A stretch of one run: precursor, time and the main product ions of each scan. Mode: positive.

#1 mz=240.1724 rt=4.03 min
80.910 451
102.992 437
116.873 281
140.059 355
146.937 266
155.076 296
173.005 229
180.138 370
181.090 400
182.109 266
183.105 459
184.108 163
196.107 999
197.120 584
198.126 296
210.063 303
210.120 481
240.172 718

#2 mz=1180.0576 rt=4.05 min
75.964 66
185.019 128
259.057 999
259.129 105
260.053 169
261.839 66
278.067 72
353.291 91
481.218 109
651.742 82
676.764 132
765.654 89
938.696 78
943.983 150
945.002 136
945.971 74
1097.165 70
1155.833 72

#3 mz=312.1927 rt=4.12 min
86.004 251
151.174 163
152.062 216
166.080 216
166.931 220
167.085 999
178.961 167
184.110 282
185.122 286
186.084 242
197.137 172
199.143 180
212.139 216
254.195 180
268.209 167
281.119 176
294.957 180
306.854 198

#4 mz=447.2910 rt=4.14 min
110.098 104
121.831 43
123.115 269
124.122 243
131.123 135
149.026 248
185.000 156
308.915 130
313.095 122
313.980 174
339.090 139
342.220 126
402.959 104
432.959 182
447.290 999

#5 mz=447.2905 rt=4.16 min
91.087 103
120.043 115
122.029 132
123.117 121
158.149 144
255.151 146
259.089 92
262.958 144
277.841 144
296.042 95
304.151 106
312.359 135
322.769 109
324.222 109
332.990 118
443.832 161
445.271 121
447.291 999

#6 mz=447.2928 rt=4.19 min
80.940 270
102.055 254
187.082 293
188.080 341
201.015 230
239.863 285
244.945 230
292.893 254
292.923 278
319.712 278
341.028 190
341.252 412
343.237 246
352.222 246
388.394 238
440.960 166
445.282 389
447.292 999

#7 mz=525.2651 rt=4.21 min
107.963 55
108.981 43
112.048 44
143.858 51
156.046 45
166.035 50
178.033 121
179.031 41
185.987 53
207.130 50
217.113 57
238.905 41
274.125 999
275.129 125
276.155 85
292.140 64
412.019 52
444.973 42

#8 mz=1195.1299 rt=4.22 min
78.013 112
119.039 116
156.049 109
236.065 155
274.128 999
275.135 172
292.129 195
354.021 126
375.967 112
415.026 112
442.051 149
513.069 122
598.931 146
647.750 132
702.968 132
918.861 146
944.001 238
945.997 142

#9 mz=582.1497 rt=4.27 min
132.985 236
135.001 290
138.036 338
156.051 999
186.074 204
187.091 263
242.150 215
252.165 242
255.107 188
309.006 204
333.211 236
363.028 231
370.128 183
382.323 328
454.958 199
484.022 252
493.013 252
579.511 236

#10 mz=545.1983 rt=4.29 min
66.011 140
145.997 115
178.108 117
226.110 453
227.116 178
260.042 133
288.033 153
306.043 999
307.046 153
308.046 336
316.044 356
318.038 271
319.057 126
322.079 223
333.058 126
334.072 212
490.153 198
545.202 221

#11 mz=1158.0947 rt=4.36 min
163.043 103
235.998 136
236.836 159
237.107 999
238.112 386
239.077 124
241.071 130
263.116 127
293.872 144
339.241 106
578.869 144
582.922 130
617.135 115
714.713 115
736.625 121
802.339 109
886.163 109
987.652 121

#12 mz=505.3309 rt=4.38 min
165.919 139
185.119 147
189.170 95
202.120 107
209.115 81
266.917 84
298.881 127
310.972 81
311.175 113
316.836 90
324.918 92
332.224 104
368.231 110
410.893 118
429.294 90
446.869 107
483.548 92
505.335 999

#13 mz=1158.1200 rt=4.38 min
115.952 199
128.947 164
132.988 234
237.111 999
238.105 184
239.078 179
398.425 204
499.918 194
521.407 204
553.781 184
556.022 234
609.435 194
807.002 179
813.812 204
943.971 388
944.027 209
948.877 169
1145.052 263

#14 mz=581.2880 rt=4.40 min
73.885 71
94.090 53
119.058 151
144.821 56
167.216 66
187.086 999
188.091 139
214.928 73
294.861 55
307.021 63
309.835 80
345.886 53
365.025 51
382.906 66
412.981 80
468.825 60
485.279 65
579.285 75

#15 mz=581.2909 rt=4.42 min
119.059 89
187.086 999
188.088 157
581.291 203

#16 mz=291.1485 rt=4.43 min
112.078 331
113.037 258
115.061 326
118.069 289
119.061 999
131.055 263
132.082 300
133.047 289
145.070 384
146.084 289
159.090 463
187.086 967
188.090 326
224.093 331
266.134 431
267.143 310
273.266 289
284.143 352

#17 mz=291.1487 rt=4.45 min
66.068 320
94.064 343
109.044 313
119.064 827
124.022 619
131.062 298
133.074 306
133.093 365
144.061 358
155.071 313
156.079 492
159.093 611
170.052 410
173.079 298
174.070 336
187.084 999
188.080 380
196.113 380

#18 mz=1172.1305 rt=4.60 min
106.915 102
107.967 116
132.985 109
164.191 125
249.141 100
250.171 91
251.127 999
252.128 109
253.127 100
442.282 105
652.760 98
773.273 91
774.796 135
794.224 118
877.916 112
943.995 174
959.711 95
1019.651 102

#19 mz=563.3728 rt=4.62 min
253.907 112
283.051 91
291.128 98
300.135 130
310.972 86
337.099 93
346.979 102
348.118 116
389.116 121
401.303 93
432.169 91
432.529 119
438.694 95
442.475 98
466.832 135
489.489 119
514.468 140
563.373 999

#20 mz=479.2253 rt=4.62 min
102.065 102
107.889 89
196.852 83
206.075 160
206.896 85
210.127 745
214.835 89
224.785 96
237.029 99
238.122 174
250.176 440
251.124 160
251.175 182
252.181 97
266.153 999
267.156 462
325.870 104
439.482 94

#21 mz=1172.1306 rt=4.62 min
127.035 82
145.049 80
172.895 106
237.781 118
251.124 999
252.131 175
293.142 76
537.117 118
555.830 88
557.920 78
592.805 80
676.112 90
778.829 96
833.652 98
846.175 88
854.718 108
943.995 164
948.038 90

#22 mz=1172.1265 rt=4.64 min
182.026 91
194.105 116
247.121 129
250.146 76
250.172 87
251.123 999
252.127 105
315.983 89
578.739 94
606.706 91
672.742 78
702.152 76
815.721 105
822.740 78
943.997 375
945.435 91
948.571 87
1005.957 78

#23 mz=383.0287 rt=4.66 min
98.997 46
125.015 999
126.019 116
127.012 381
128.017 76
193.047 31
203.043 36
381.024 31
383.027 54

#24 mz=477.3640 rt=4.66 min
134.883 123
139.170 76
201.049 76
210.130 110
217.859 91
250.127 119
250.176 999
251.123 88
251.186 315
252.179 112
266.155 207
267.149 91
273.091 78
300.883 86
314.202 76
362.353 97
371.806 95
426.235 78

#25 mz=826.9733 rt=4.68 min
125.011 169
161.990 263
163.984 169
171.985 282
203.033 218
345.054 231
442.950 460
443.951 250
444.947 999
445.951 330
446.949 699
448.954 163
460.962 424
462.962 590
463.967 261
464.957 293
824.972 331
826.965 319

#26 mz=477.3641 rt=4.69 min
121.096 185
124.859 284
125.015 225
136.050 278
203.176 318
208.925 165
211.140 344
238.118 238
246.958 238
250.178 999
251.183 179
338.995 251
377.056 357
406.984 238
425.455 265
429.281 271
475.273 298
475.311 271

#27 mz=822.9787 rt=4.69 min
125.023 107
171.983 170
203.034 172
204.037 96
235.011 107
282.971 129
345.038 184
388.022 100
442.952 999
443.954 176
444.948 827
445.957 98
446.945 213
460.964 766
461.953 127
462.961 628
463.963 123
464.960 237

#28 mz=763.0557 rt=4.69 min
125.013 471
126.016 86
127.010 127
193.052 106
203.035 43
314.188 42
342.990 44
380.445 37
381.031 780
382.033 247
383.031 999
384.025 92
384.458 41
385.026 352
386.017 55
398.850 45
442.901 39
447.913 37

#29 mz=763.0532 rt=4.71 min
125.015 585
126.017 85
127.012 112
193.053 59
195.050 39
381.031 999
382.034 174
383.028 727
384.030 177
385.025 228
386.025 38
387.023 36

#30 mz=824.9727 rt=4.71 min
125.017 153
163.982 116
282.971 119
292.960 106
345.071 134
347.052 189
442.954 759
443.960 218
444.948 999
445.952 250
446.948 334
448.932 137
460.964 438
461.971 148
462.958 615
464.958 313
465.970 107
824.961 205

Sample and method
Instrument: maXis
Sample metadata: run type: standard; extract: methanol; dose: 10 µM
Data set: NIH Pharmacologically Active Library
Repository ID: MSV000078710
